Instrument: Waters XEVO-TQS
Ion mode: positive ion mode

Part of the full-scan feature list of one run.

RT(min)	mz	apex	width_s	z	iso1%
22.87	101.785	8.2e6	158	-	-
22.87	121.692	7.3e6	47	-	-
22.87	228.970	6.2e6	41	-	-
22.87	123.036	5.8e6	44	-	-
22.87	228.842	5.1e6	28	-	-
22.92	216.808	6.8e6	66	-	-
22.92	97.561	4.9e6	22	-	-
22.98	102.105	8.8e6	247	-	-
22.98	90.712	6.8e6	139	-	-
22.98	142.686	6.1e6	35	-	-
22.98	141.214	6.0e6	70	-	-
22.98	164.513	5.9e6	22	-	-
23.03	149.663	6.8e6	47	-	-
23.03	90.200	6.5e6	32	-	-
23.03	143.775	5.9e6	25	-	-
23.03	217.128	5.8e6	22	-	-
23.03	228.778	5.6e6	41	-	-
23.03	154.592	5.2e6	32	-	-
23.08	102.169	8.4e6	215	-	-
23.08	101.657	7.0e6	142	-	-
23.08	167.906	6.9e6	22	-	-
23.08	217.192	5.9e6	41	-	-
23.08	242.667	5.1e6	41	-	-
23.13	81.175	1.2e7	202	-	-
23.13	90.328	6.8e6	38	-	-
23.19	90.520	7.4e6	171	-	-
23.19	217.064	6.7e6	221	-	-
23.19	98.265	6.5e6	104	-	-
23.19	344.953	5.1e6	25	-	-
23.19	168.034	5.0e6	41	-	-
23.24	217.000	7.4e6	136	-	-
23.24	310.196	5.5e6	54	-	-
23.24	359.995	4.9e6	35	-	-
23.29	368.828	6.3e6	41	-	-
23.34	187.172	6.5e6	82	-	-
23.34	145.311	6.0e6	47	-	-
23.34	187.236	5.4e6	25	-	-
23.34	310.708	4.9e6	28	-	-
23.40	101.721	7.5e6	73	-	-
23.45	204.070	7.2e6	101	-	-
23.45	216.744	6.5e6	51	-	-
23.45	344.569	6.2e6	54	-	-
23.45	164.001	6.1e6	16	-	-
23.45	90.392	5.5e6	16	-	-
23.50	101.785	6.4e6	25	-	-
23.50	368.764	5.6e6	19	-	-
23.50	199.462	5.5e6	28	-	-
23.50	228.650	5.5e6	47	-	-
23.56	252.589	6.3e6	19	-	-
23.56	333.367	6.1e6	51	-	-
23.56	368.892	6.1e6	89	-	-
23.56	327.862	5.5e6	28	-	-
23.56	332.663	5.4e6	41	-	-
23.56	121.692	5.3e6	19	-	-
23.61	279.152	6.2e6	57	-	-
23.66	145.695	6.2e6	25	-	-
23.66	154.592	5.6e6	41	-	-
23.71	122.204	6.6e6	19	-	-
23.77	163.809	5.5e6	41	-	-
23.77	332.919	5.4e6	60	-	-
23.82	344.633	5.5e6	51	-	-
23.87	141.214	5.9e6	38	-	-
23.87	144.095	5.6e6	63	-	-
23.87	331.639	4.9e6	32	-	-
23.92	164.065	5.7e6	28	-	-
23.98	344.761	6.6e6	95	-	-
24.03	279.024	5.4e6	41	-	-
24.03	160.225	5.3e6	60	-	-
24.08	143.775	6.1e6	70	-	-
24.08	158.753	6.1e6	28	-	-
24.14	144.159	5.6e6	66	-	-
24.14	242.923	5.1e6	44	-	-
24.19	168.098	5.4e6	19	-	-
24.19	228.778	5.1e6	35	-	-
24.24	228.970	6.2e6	51	-	-
24.35	186.532	5.5e6	38	-	-
24.50	252.461	5.6e6	28	-	-
24.56	326.774	5.1e6	35	-	-
